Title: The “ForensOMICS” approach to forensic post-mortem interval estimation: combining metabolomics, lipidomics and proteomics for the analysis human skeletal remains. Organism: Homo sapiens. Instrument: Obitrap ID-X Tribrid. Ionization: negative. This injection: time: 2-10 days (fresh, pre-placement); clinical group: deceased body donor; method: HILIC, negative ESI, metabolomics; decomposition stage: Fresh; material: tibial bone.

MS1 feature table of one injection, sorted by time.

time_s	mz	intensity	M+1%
464	520.908	1.0e5	-
464	970.701	9.2e4	-
464	587.519	9.1e4	-
464	831.688	8.3e4	-
464	610.502	4.3e4	-
464	568.625	3.9e4	-
464	576.370	3.8e4	-
464	452.920	1.5e5	-
464	833.649	1.1e5	-
464	718.482	1.0e5	46
464	640.466	9.8e4	-
464	579.543	8.7e4	-
464	724.440	4.3e4	-
464	718.853	4.1e4	-
464	642.465	3.2e4	-
464	566.901	3.1e4	-
464	835.656	3.0e4	-
465	690.531	9.9e4	-
465	649.488	8.0e4	-
465	785.589	5.4e4	-
465	602.507	4.4e4	-
465	618.426	1.6e5	-
465	772.591	1.1e5	-
465	895.683	1.0e5	-
465	664.415	5.2e4	-
465	863.658	3.8e4	-
465	960.720	3.6e4	-
465	656.882	3.6e4	-
466	913.585	6.3e4	71
466	813.621	6.1e4	54
466	679.493	4.7e4	-
466	807.426	3.5e4	-
467	767.577	4.8e4	-
467	912.680	5.3e4	-
467	835.586	4.8e4	-
467	695.543	3.4e4	-
467	907.565	3.3e4	-
467	601.375	3.1e4	-
468	923.580	6.6e4	-
468	920.706	5.0e4	-
469	607.324	3.7e4	-
469	919.597	3.7e4	-
469	880.614	3.1e4	-
469	938.696	1.4e5	-
469	484.328	4.0e4	-
470	873.666	1.6e5	58
470	861.605	1.2e5	56
470	730.580	7.6e4	49
470	823.586	5.5e4	68
470	647.534	4.6e4	-
470	924.584	4.1e4	-
470	742.536	3.7e4	73
470	878.552	3.7e4	-
470	850.606	3.1e4	-
470	1120.881	3.0e4	-
470	942.710	3.0e4	-
470	561.346	3.0e4	-
470	583.213	2.9e4	-
470	723.574	1.3e5	47
470	721.559	8.8e4	44
470	708.612	6.5e4	51
470	935.717	4.6e4	-
470	697.409	4.0e4	-
470	721.410	3.5e4	-
470	1043.697	3.4e4	-
471	762.561	9.2e4	-
471	1051.798	5.2e4	75
471	811.592	4.3e4	-
471	1025.781	3.6e4	-
471	851.619	2.9e4	-
471	508.347	1.5e5	-
471	709.559	1.4e5	49
471	967.681	1.0e5	80
471	919.704	7.3e4	-
471	877.550	4.7e4	-
471	605.334	3.9e4	-
471	466.300	3.4e4	-
471	701.510	3.2e4	-
471	612.387	3.0e4	-
471	819.592	2.9e4	-
472	837.607	1.6e5	54
472	482.331	8.6e4	-
472	747.573	7.0e4	-
472	831.559	5.5e4	-
472	849.605	4.7e4	-
472	491.399	4.1e4	-
472	793.577	3.7e4	-
472	961.735	3.2e4	-
472	377.299	3.1e4	-
473	597.426	4.1e4	-
473	780.563	3.2e4	-
473	927.664	2.9e4	-
473	607.455	1.5e5	33
473	889.636	1.1e5	76
473	678.492	5.1e4	-
474	651.473	1.5e5	47
474	911.677	8.1e4	-
474	857.599	7.5e4	45
474	829.640	6.5e4	50
474	705.509	4.9e4	59
474	818.587	3.9e4	-
474	781.579	1.1e5	41
474	803.562	7.7e4	48
474	835.662	7.1e4	51
474	788.576	4.9e4	-
474	661.502	3.2e4	-
475	954.687	1.4e5	-
475	896.687	5.1e4	-
475	377.242	2.9e4	-
476	833.648	8.9e4	-
476	356.279	8.9e4	26
476	1099.683	5.7e4	-
476	956.686	3.9e4	-
476	1049.685	3.8e4	-
476	604.456	9.8e4	54
476	572.850	4.1e4	-
476	531.440	3.7e4	-
477	760.578	3.1e4	-
477	832.563	4.9e4	-
477	909.627	4.5e4	-
477	1116.673	3.2e4	-
478	821.647	7.0e4	-
478	1124.726	4.5e4	-
478	1100.687	3.3e4	-
479	445.258	1.4e5	32
479	1125.700	1.1e5	70
479	1047.683	6.8e4	-
479	819.623	4.9e4	64
480	695.544	6.5e4	38
480	822.651	4.5e4	-
480	370.158	3.6e4	-
480	935.719	3.0e4	-
480	1176.758	5.0e4	-
481	815.626	1.1e5	48
481	586.495	8.3e4	42
481	709.560	8.0e4	35
481	858.578	4.7e4	81
481	1048.686	4.6e4	-
481	613.514	4.3e4	-
481	915.690	6.7e4	-
481	943.722	3.6e4	-
482	847.662	1.3e5	72
482	471.382	5.1e4	-
482	855.655	4.2e4	-
483	893.668	4.8e4	-
483	491.399	4.7e4	-
483	1177.760	4.2e4	-
483	623.534	1.3e5	31
483	781.578	7.9e4	62
483	679.548	6.8e4	43
483	1039.739	5.6e4	-
483	1150.741	5.1e4	63
483	696.505	4.9e4	-
483	727.387	4.9e4	-
483	678.532	4.5e4	-
483	538.517	3.4e4	-
483	916.694	3.1e4	-
484	801.621	1.3e5	-
484	571.495	8.0e4	32
484	721.560	7.8e4	56
484	695.501	5.9e4	-
484	1103.703	5.5e4	60
484	598.514	4.7e4	-
484	750.541	4.4e4	46
484	879.611	4.1e4	-
484	908.645	3.9e4	-
484	853.596	3.9e4	86
484	1002.690	3.8e4	-
484	1016.701	3.7e4	-
484	739.534	3.6e4	-
484	1035.688	3.5e4	-
484	845.414	3.3e4	-
484	559.305	3.3e4	-
484	972.660	3.2e4	-
484	769.580	3.2e4	-
484	654.565	2.9e4	-
484	795.559	1.1e5	49
484	816.610	4.7e4	58
484	880.613	4.2e4	-
484	628.549	4.0e4	-
484	906.629	3.9e4	-
484	591.460	3.1e4	-
485	809.575	9.9e4	46
485	959.676	9.4e4	-
485	700.527	3.1e4	-
485	829.578	6.3e4	51
485	802.625	5.3e4	-
485	1087.707	3.8e4	68
485	915.650	3.6e4	85
485	1062.704	3.0e4	-
486	483.326	9.0e4	-
486	813.622	6.3e4	-
486	644.848	5.4e4	-
486	808.597	4.0e4	-
486	661.398	3.9e4	-
487	844.413	4.4e4	-
487	807.591	4.3e4	-
487	755.350	3.7e4	-
487	993.684	3.2e4	-
487	368.245	8.1e4	-
487	817.578	7.7e4	76
487	640.837	3.6e4	-
488	482.331	9.3e4	-
488	1001.687	5.4e4	-
488	498.913	4.9e4	-
488	814.625	3.8e4	-
488	835.662	3.6e4	71
488	821.573	3.5e4	-
488	919.685	1.5e5	50
488	940.711	1.1e5	-
488	933.660	6.6e4	68
488	424.909	5.5e4	-
488	951.667	5.1e4	82
488	578.866	4.0e4	-
488	798.592	3.8e4	-
488	1073.745	3.7e4	-
488	1190.275	3.7e4	103
488	706.596	3.4e4	57
488	583.511	3.2e4	-
488	740.601	3.1e4	-
488	942.669	3.0e4	-
488	867.627	3.0e4	-
489	514.891	1.6e5	-
489	1014.727	7.2e4	-
489	576.861	6.7e4	-
489	877.550	6.5e4	-
489	1027.703	6.1e4	-
489	1163.257	5.2e4	-
489	985.693	1.3e5	-
489	811.589	9.7e4	51
489	1019.699	7.0e4	-
489	1164.258	6.9e4	116
489	773.375	5.5e4	-
489	510.879	5.4e4	-
489	492.896	4.6e4	-
489	637.321	4.6e4	-
489	1044.700	4.5e4	-
489	976.673	3.8e4	-
489	611.542	3.6e4	-
489	769.447	3.3e4	-
489	370.242	3.1e4	-
489	757.559	3.1e4	-
489	904.655	3.1e4	-
490	436.875	5.6e4	-
490	747.426	3.3e4	-
490	370.884	3.2e4	-
490	886.460	3.0e4	-
491	635.534	7.5e4	45
491	722.563	3.4e4	-
491	589.495	1.3e5	-
491	508.874	9.0e4	-
491	960.678	7.5e4	-
491	650.865	7.3e4	-
491	442.892	6.3e4	-
491	919.597	5.9e4	64
491	791.628	5.6e4	-
491	854.597	4.6e4	-
491	881.627	4.1e4	-
491	910.667	3.8e4	-
491	626.534	3.7e4	-
491	560.883	3.5e4	-
491	469.126	3.0e4	-
492	582.878	1.1e5	-
492	986.696	9.8e4	-
492	720.408	6.2e4	63
492	942.710	5.5e4	-
492	709.361	5.0e4	68
492	975.672	4.9e4	-
492	827.579	4.4e4	62
492	489.284	3.9e4	-
492	833.565	3.8e4	-
492	797.397	3.8e4	-
492	752.409	3.2e4	-
492	610.539	8.5e4	-
492	574.495	6.5e4	55
492	368.888	6.2e4	-
492	892.653	5.5e4	-
492	878.552	5.3e4	59
492	484.328	4.6e4	-
492	356.922	3.5e4	-
493	585.527	1.0e5	-
493	726.384	7.9e4	-
493	588.895	6.6e4	-
493	977.730	6.4e4	49
493	572.849	4.2e4	-
493	739.534	4.1e4	-
493	411.268	3.7e4	-
493	763.457	2.9e4	76
493	783.563	2.9e4	-
494	723.575	1.2e5	66
494	1045.712	8.9e4	82
494	831.560	8.2e4	-
494	875.619	7.5e4	-
494	504.862	5.5e4	-
494	1082.693	4.5e4	-
494	844.632	4.2e4	-
494	968.686	4.0e4	-
494	631.344	4.0e4	-
494	421.279	3.8e4	-
494	394.261	9.1e4	-
494	874.572	7.0e4	-
494	439.281	6.8e4	-
494	796.560	3.7e4	-
494	855.608	2.9e4	-
495	609.344	1.1e5	51
495	1039.699	3.0e4	-
495	965.614	1.2e5	60
495	817.577	8.9e4	51
495	709.560	8.3e4	60
495	606.321	5.2e4	-
495	726.541	4.6e4	-
495	773.567	4.2e4	-
495	622.539	4.2e4	64
495	887.598	4.2e4	-
495	1095.571	3.7e4	-
495	1037.724	3.6e4	-
496	531.370	6.1e4	-
496	901.637	5.8e4	68
496	873.564	4.9e4	-
496	876.623	3.9e4	-
496	1033.601	3.9e4	73
496	1183.950	3.6e4	58
496	861.668	3.2e4	-
496	960.599	3.2e4	-
496	1027.584	3.1e4	-
496	769.578	3.0e4	-
496	795.557	6.4e4	-
497	843.592	7.3e4	54
497	1001.569	5.3e4	-
497	377.299	3.3e4	-
498	821.612	1.5e5	71
498	835.589	1.1e5	67
498	821.569	7.6e4	57
498	1007.588	5.0e4	66
498	799.583	1.6e5	43
498	793.596	1.4e5	39
498	416.282	9.7e4	22
498	861.581	7.3e4	56
498	967.567	5.5e4	73
498	1097.884	5.5e4	-
498	1063.740	4.3e4	-
498	929.570	4.1e4	-
498	1071.729	3.7e4	-
499	893.563	8.8e4	60
499	743.600	6.1e4	64
499	961.551	4.6e4	72
499	859.668	3.8e4	-
499	933.582	8.0e4	59
500	848.627	8.9e4	-
500	981.599	5.5e4	-
500	356.922	3.1e4	-
500	1059.617	1.5e5	39
500	913.611	1.4e5	55
500	1095.878	9.1e4	-
500	837.637	7.2e4	-
500	1062.742	7.0e4	-
500	592.529	6.8e4	38
500	873.647	5.1e4	-
500	1127.603	5.1e4	-
500	535.383	4.3e4	-
500	583.213	3.9e4	-
500	840.470	3.3e4	-
501	985.613	1.6e5	62
501	1059.728	1.5e5	-
501	795.632	1.4e5	78
501	530.368	1.3e5	-
501	1053.599	9.9e4	64
501	1121.586	7.6e4	46
501	463.326	5.2e4	-
501	599.327	5.0e4	-
501	874.608	4.7e4	-
501	969.635	4.6e4	80
501	700.444	3.8e4	-
501	972.659	3.1e4	-
501	469.127	2.9e4	-
501	1037.623	2.9e4	-
502	956.706	8.9e4	-
502	827.597	5.8e4	-
502	907.618	5.2e4	-
502	1193.933	4.4e4	-
502	495.360	4.2e4	-
502	697.407	4.0e4	-
502	847.653	1.5e5	-
502	769.616	8.3e4	-
502	1055.736	4.5e4	-
502	1089.757	3.4e4	-
502	1189.573	3.2e4	-
502	406.305	3.1e4	-
502	833.450	3.1e4	-
503	955.585	3.5e4	-
503	965.614	1.6e5	56
503	1017.756	1.5e5	66
503	819.611	1.2e5	61
503	959.597	9.7e4	58
503	1033.601	7.1e4	53
503	887.598	6.4e4	68
503	1027.584	5.5e4	62
503	491.315	4.8e4	-
503	831.559	4.6e4	-
503	883.642	3.8e4	-
